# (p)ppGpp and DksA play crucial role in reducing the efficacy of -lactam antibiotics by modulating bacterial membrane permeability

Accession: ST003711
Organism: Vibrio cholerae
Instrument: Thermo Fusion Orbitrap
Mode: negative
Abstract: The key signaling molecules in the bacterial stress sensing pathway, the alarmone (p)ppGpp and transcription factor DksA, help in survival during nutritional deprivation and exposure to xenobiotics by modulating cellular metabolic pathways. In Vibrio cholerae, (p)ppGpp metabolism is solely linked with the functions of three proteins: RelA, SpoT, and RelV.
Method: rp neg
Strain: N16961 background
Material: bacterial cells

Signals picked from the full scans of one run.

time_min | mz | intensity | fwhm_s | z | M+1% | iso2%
5.84 | 219.8626 | 3.4e3 | 11 | - | - | -
5.84 | 172.9413 | 3.0e3 | 18 | - | - | -
5.87 | 211.9180 | 9.0e3 | 119 | - | - | -
5.87 | 114.9896 | 7.7e3 | 34 | - | - | -
5.87 | 222.9499 | 4.1e3 | 64 | - | - | -
5.87 | 135.0310 | 3.9e3 | 30 | - | - | -
5.87 | 262.9119 | 3.7e3 | 27 | - | - | -
5.87 | 139.0399 | 3.5e3 | 21 | - | - | -
5.90 | 698.2182 | 1.3e4 | 7 | - | - | -
5.90 | 273.0341 | 6.3e3 | 9 | - | - | -
5.90 | 428.8714 | 4.1e3 | 16 | - | - | -
5.90 | 420.8413 | 3.9e3 | 18 | - | - | -
5.90 | 146.0457 | 3.7e3 | 7 | - | - | -
5.90 | 122.8940 | 3.4e3 | 20 | - | - | -
5.90 | 123.9463 | 2.9e3 | 12 | - | - | -
5.90 | 356.1831 | 2.7e3 | 7 | - | - | -
5.93 | 132.8677 | 3.0e4 | 18 | - | - | -
5.93 | 99.0450 | 7.0e3 | 227 | - | - | -
5.93 | 191.9309 | 5.5e3 | 19 | - | - | -
5.93 | 330.8994 | 4.6e3 | 36 | - | - | -
5.93 | 88.0120 | 3.0e3 | 41 | - | - | -
5.96 | 134.0471 | 3.3e4 | 78 | - | - | -
5.96 | 137.0243 | 2.3e4 | 11 | - | - | -
5.96 | 306.9243 | 3.8e3 | 57 | - | - | -
5.96 | 135.0450 | 3.8e3 | 18 | - | - | -
5.96 | 237.9077 | 3.5e3 | 25 | - | - | -
5.96 | 138.9067 | 2.8e3 | 18 | - | - | -
5.96 | 145.9496 | 2.6e3 | 18 | - | - | -
5.99 | 103.0399 | 1.4e4 | 468 | - | - | -
5.99 | 460.8559 | 5.8e3 | 188 | - | - | -
5.99 | 272.9805 | 5.1e3 | 18 | - | - | -
5.99 | 94.9948 | 5.1e3 | 175 | - | - | -
5.99 | 267.0099 | 4.7e3 | 106 | - | - | -
5.99 | 334.8806 | 4.0e3 | 16 | - | - | -
5.99 | 292.9089 | 3.9e3 | 20 | - | - | -
5.99 | 133.0141 | 3.5e3 | 25 | - | - | -
5.99 | 536.8844 | 3.0e3 | 12 | - | - | -
5.99 | 185.1183 | 3.0e3 | 14 | - | - | -
6.02 | 91.0139 | 1.5e4 | 16 | - | - | -
6.02 | 269.0668 | 8.0e3 | 7 | - | - | -
6.02 | 615.8439 | 4.8e3 | 37 | - | - | -
6.02 | 233.0043 | 3.4e3 | 21 | - | - | -
6.02 | 521.8551 | 3.4e3 | 14 | - | - | -
6.02 | 153.8999 | 3.4e3 | 16 | - | - | -
6.02 | 236.9993 | 2.9e3 | 11 | - | - | -
6.02 | 435.9064 | 2.8e3 | 9 | - | - | -
6.02 | 240.9030 | 2.8e3 | 7 | - | - | -
6.04 | 139.0763 | 2.8e4 | 18 | - | - | -
6.04 | 314.2088 | 2.5e4 | 7 | - | - | -
6.04 | 140.9860 | 1.7e4 | 216 | - | - | -
6.04 | 90.7731 | 7.0e3 | 23 | - | - | -
6.04 | 91.2345 | 6.7e3 | 19 | - | - | -
6.04 | 201.8893 | 5.7e3 | 165 | - | - | -
6.04 | 543.8250 | 4.5e3 | 12 | - | - | -
6.04 | 364.8779 | 4.1e3 | 12 | - | - | -
6.04 | 317.0068 | 3.8e3 | 23 | - | - | -
6.04 | 475.8375 | 3.7e3 | 43 | - | - | -
6.04 | 146.9439 | 3.6e3 | 110 | - | - | -
6.07 | 232.9350 | 4.4e3 | 183 | - | - | -
6.07 | 572.8522 | 4.3e3 | 16 | - | - | -
6.07 | 317.9516 | 3.6e3 | 28 | - | - | -
6.07 | 141.0192 | 3.2e3 | 16 | - | - | -
6.07 | 146.9829 | 2.9e3 | 14 | - | - | -
6.10 | 90.9926 | 1.7e4 | 36 | - | - | -
6.10 | 365.8836 | 4.8e3 | 32 | - | - | -
6.10 | 307.8959 | 4.0e3 | 112 | - | - | -
6.10 | 535.0849 | 3.7e3 | 14 | - | - | -
6.10 | 387.8762 | 3.1e3 | 9 | - | - | -
6.13 | 233.8612 | 4.4e3 | 62 | - | - | -
6.13 | 88.9879 | 4.2e3 | 57 | - | - | -
6.13 | 191.9313 | 4.1e3 | 18 | - | - | -
6.13 | 525.1284 | 3.6e3 | 16 | - | - | -
6.13 | 179.9811 | 3.4e3 | 43 | - | - | -
6.13 | 398.8870 | 3.3e3 | 11 | - | - | -
6.13 | 254.9265 | 3.1e3 | 12 | - | - | -
6.13 | 256.9207 | 2.8e3 | 14 | - | - | -
6.13 | 283.9134 | 2.3e3 | 16 | - | - | -
6.16 | 167.8366 | 4.0e3 | 19 | - | - | -
6.16 | 158.0458 | 4.0e3 | 14 | - | - | -
6.16 | 409.0064 | 3.1e3 | 14 | - | - | -
6.16 | 241.8993 | 2.8e3 | 19 | - | - | -
6.19 | 325.8623 | 1.4e4 | 301 | - | - | -
6.19 | 139.0399 | 3.1e3 | 18 | - | - | -
6.19 | 191.0198 | 2.9e3 | 19 | - | - | -
6.22 | 169.9916 | 1.4e4 | 7 | - | - | -
6.22 | 90.7736 | 5.4e3 | 14 | - | - | -
6.22 | 403.8788 | 3.9e3 | 25 | - | - | -
6.22 | 330.8993 | 3.5e3 | 16 | - | - | -
6.25 | 165.0192 | 3.2e4 | 11 | - | - | -
6.25 | 121.0293 | 3.1e4 | 328 | - | - | -
6.25 | 598.6627 | 2.2e4 | 5 | - | - | -
6.25 | 201.0769 | 4.4e3 | 21 | - | - | -
6.25 | 548.8739 | 3.8e3 | 19 | - | - | -
6.25 | 464.8787 | 3.8e3 | 16 | - | - | -
6.25 | 289.9344 | 3.4e3 | 12 | - | - | -
6.25 | 127.0014 | 3.2e3 | 27 | - | - | -
6.28 | 76.0119 | 3.3e3 | 7 | - | - | -
6.31 | 91.0142 | 1.5e4 | 16 | - | - | -
6.31 | 349.9122 | 5.5e3 | 87 | - | - | -
6.31 | 189.8706 | 2.5e3 | 12 | - | - | -
